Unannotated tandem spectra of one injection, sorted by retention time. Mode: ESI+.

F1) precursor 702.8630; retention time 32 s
90.9771:8 158.9637:29 226.9511:100 294.9393:5 300.8956:8 362.9255:14 368.8835:4 430.9141:7

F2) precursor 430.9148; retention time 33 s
90.9774:47 96.9229:10 98.9194:5 120.0026:25 134.0192:10 150.0139:21 158.9638:35 159.0500:4 159.9967:5 164.0295:13 164.9215:75 166.9192:8 169.9856:100 170.9700:30 177.0241:25 180.0035:5 180.8954:18 186.9119:19 191.0396:12 191.0769:15 199.9902:24 200.0405:11 214.0079:12 219.0834:15 224.8757:8 226.9513:18 232.9067:6 237.9724:5 244.8664:6 246.8672:10 254.9015:5 257.9490:5 260.8477:5 306.8529:12 341.9252:4

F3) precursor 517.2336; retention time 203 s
183.1124:100 184.1157:14 211.1049:9 213.0867:7 215.1372:5 227.1010:6 228.1350:5 229.1214:7 312.1552:91 313.1582:14 340.1495:32 341.1532:7 354.1688:5 455.2142:8

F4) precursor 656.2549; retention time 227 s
173.0918:100 174.0933:9 191.0466:5 209.0592:12 215.1380:4 253.0789:5 484.2772:9 487.1862:4 543.7148:8 544.2148:7 544.7197:4 656.2507:4

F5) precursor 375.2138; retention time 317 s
373.2181:16 375.2127:100

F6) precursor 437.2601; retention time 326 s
104.9670:13 122.9773:9 361.2093:93 362.2115:19 435.2443:100 437.2592:21

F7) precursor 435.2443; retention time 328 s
95.0849:5 104.9688:13 122.9796:10 361.2077:98 362.2104:21 399.2083:12 435.2451:100

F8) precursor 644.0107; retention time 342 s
135.0040:8 195.0620:29 213.0734:20 281.0991:75 282.1018:17 299.1057:38 300.1161:8 335.1859:20 367.1367:100 368.1370:13 385.1445:40 386.1534:11 453.1776:50 454.1777:11 471.1866:31 539.2090:26 540.2176:12 557.2163:24 558.2193:8 626.2267:8 641.2587:22 644.0192:32

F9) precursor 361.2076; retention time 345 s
102.9511:4 104.9688:21 122.9791:19 359.1827:4 361.2083:100

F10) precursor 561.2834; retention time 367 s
142.9380:14 144.9356:1 160.9487:1 561.2834:100

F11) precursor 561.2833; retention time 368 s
142.9383:16 143.9370:1 160.9483:1 561.2828:100

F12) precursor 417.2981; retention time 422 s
399.2867:13 417.2977:100

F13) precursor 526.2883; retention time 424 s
86.0969:5 167.9798:8 184.0730:100 185.0767:9 185.9895:5 465.2363:37 466.2369:12 483.2452:5 524.3685:4 526.2902:16

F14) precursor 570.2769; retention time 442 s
124.9368:11 142.9478:5 368.3542:4 465.2364:97 466.2382:19 483.2456:100 484.2502:28 570.2816:9

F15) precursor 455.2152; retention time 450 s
124.9367:48 142.9481:13 437.2033:100 438.2081:19 439.2063:6 455.2135:25

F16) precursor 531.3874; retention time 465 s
347.1936:8 471.2850:4 473.3001:17 474.3076:4 489.2938:5 490.3151:5 531.3853:100

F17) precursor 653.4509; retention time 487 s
349.2120:100 350.2134:24 651.3740:20

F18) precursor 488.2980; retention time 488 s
184.8916:12 349.2128:13 350.2169:12 432.2394:8 433.2382:5 488.2978:100

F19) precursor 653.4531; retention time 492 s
349.2112:100 350.2137:20 375.2267:19 376.2317:6 651.3713:62

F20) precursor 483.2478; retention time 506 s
123.0419:8 124.9363:22 142.9481:16 198.9806:5 240.2340:8 341.3086:6 465.2332:100 466.2381:18 467.2476:6 483.2466:38

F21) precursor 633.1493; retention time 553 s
145.0489:3 184.8862:5 225.0439:3 633.1501:100

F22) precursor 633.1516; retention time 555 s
145.0491:4 158.9642:4 162.9058:5 184.8884:11 223.0630:4 633.1479:100

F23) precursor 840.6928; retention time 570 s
184.0731:66 247.2416:5 252.2689:18 264.2679:100 265.2721:20 278.2840:6 282.2774:16 283.2805:8 290.2833:10 308.2940:12 326.3056:7 396.3785:5 630.6212:10 631.6222:7 642.6194:37 643.6238:21 644.6337:9 646.6107:6 660.6277:21 661.6313:8 662.6323:6 664.6265:25 665.6245:13 682.6359:15 822.6775:15 823.6871:11 836.6505:7 837.6583:15 838.6700:10

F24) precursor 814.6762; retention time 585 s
184.0727:50 252.2683:24 253.2725:7 264.2689:100 265.2723:24 282.2798:11 284.8161:4 370.3705:7 604.6017:15 616.6030:41 617.6035:14 618.6151:11 619.6188:4 634.6114:23 635.6174:11 636.6216:6 796.6673:17 797.6720:6

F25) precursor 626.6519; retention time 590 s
190.9023:13 476.9993:7 478.9962:5 540.0079:6 541.0083:14 542.0132:9 559.0167:5 622.0258:5 623.0303:100 624.0337:88 625.0294:7

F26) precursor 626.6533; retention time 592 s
190.9012:21 456.9943:4 541.0085:7 542.0143:6 559.0218:5 570.4177:5 623.0323:100 624.0338:74 625.0434:6

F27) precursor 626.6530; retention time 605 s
190.9015:35 191.9043:7 208.9121:4 287.9519:4 456.9956:5 476.9978:4 477.9902:8 478.9906:12 540.0123:5 541.0060:16 542.0088:16 559.0234:6 622.0325:5 623.0313:100 624.0352:93 625.0350:11

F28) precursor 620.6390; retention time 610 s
269.9381:6 289.9445:6 329.9593:4 331.9542:12 333.9480:4 351.9579:8 353.9590:5 393.9700:20 395.9642:5 413.9759:13 415.9734:15 455.9877:17 457.9869:4 475.9936:19 477.9888:33 478.9896:5 540.0069:100 541.0105:12 558.0187:28

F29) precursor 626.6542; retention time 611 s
125.9933:4 190.9013:58 191.9014:8 208.9115:5 282.2811:6 288.9937:5 393.9789:5 415.9834:6 416.9829:4 477.9941:4 540.0038:4 541.0071:13 542.0100:9 559.0243:10 560.0233:4 608.5956:8 622.0259:8 623.0329:100 624.0347:88 625.0411:9

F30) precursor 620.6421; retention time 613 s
125.9924:5 284.8137:4 289.9449:8 290.9307:4 291.9379:6 331.9532:10 351.9593:9 353.9546:6 373.9619:5 393.9703:26 413.9776:12 415.9733:15 455.9868:20 457.9829:7 475.9937:22 477.9894:37 540.0059:100 541.0063:11 558.0156:37

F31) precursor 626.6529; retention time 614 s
190.9020:50 191.9023:8 192.9001:6 264.2659:4 288.9402:4 330.9684:4 351.9586:5 394.9706:5 395.9718:5 457.9948:4 477.0023:5 477.9919:6 478.9869:4 540.0126:6 541.0087:16 542.0131:6 559.0167:7 622.0206:4 623.0309:100 624.0359:75 625.0381:12

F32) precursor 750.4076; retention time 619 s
184.0729:6 709.3812:100 710.3829:44 711.3822:52 712.3831:18

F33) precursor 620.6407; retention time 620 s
264.2684:15 265.2720:4 269.9380:4 284.8137:5 287.9479:5 289.9424:7 331.9530:11 351.9576:9 353.9578:5 393.9696:24 413.9769:14 415.9729:12 455.9861:24 457.9853:6 475.9943:21 477.9906:27 478.9924:6 540.0058:100 541.0103:13 558.0159:27

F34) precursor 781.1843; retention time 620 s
184.0734:4 284.8143:3 286.8109:2 342.7747:3 355.0697:5 356.0666:2 361.0174:2 781.1889:100

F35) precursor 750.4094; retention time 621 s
709.3800:100 710.3853:52 711.3792:55 712.3849:22

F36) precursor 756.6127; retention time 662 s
158.9645:6 216.9229:16 226.9504:27 352.8017:5 688.6202:100 689.6253:52 690.6219:11

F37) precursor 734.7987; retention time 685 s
90.9775:8 158.9646:32 226.9520:100 294.9398:9 362.9272:16

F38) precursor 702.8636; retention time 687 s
90.9756:7 158.9650:26 200.9518:5 226.9516:100 294.9373:5 362.9263:12 430.9146:5

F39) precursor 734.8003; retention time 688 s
90.9764:10 158.9637:33 226.9518:100 294.9396:5 362.9261:18 430.9118:4

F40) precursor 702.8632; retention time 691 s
90.9771:5 158.9636:28 226.9513:100 227.9566:6 294.9398:5 362.9263:12 430.9155:6

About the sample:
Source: Kyphosus vaigiensis
MS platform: maXis
Preparation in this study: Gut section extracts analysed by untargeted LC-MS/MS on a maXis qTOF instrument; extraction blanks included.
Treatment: Gracilaria diet
Setting: farmed
Material: gut (foregut or midgut)
Study: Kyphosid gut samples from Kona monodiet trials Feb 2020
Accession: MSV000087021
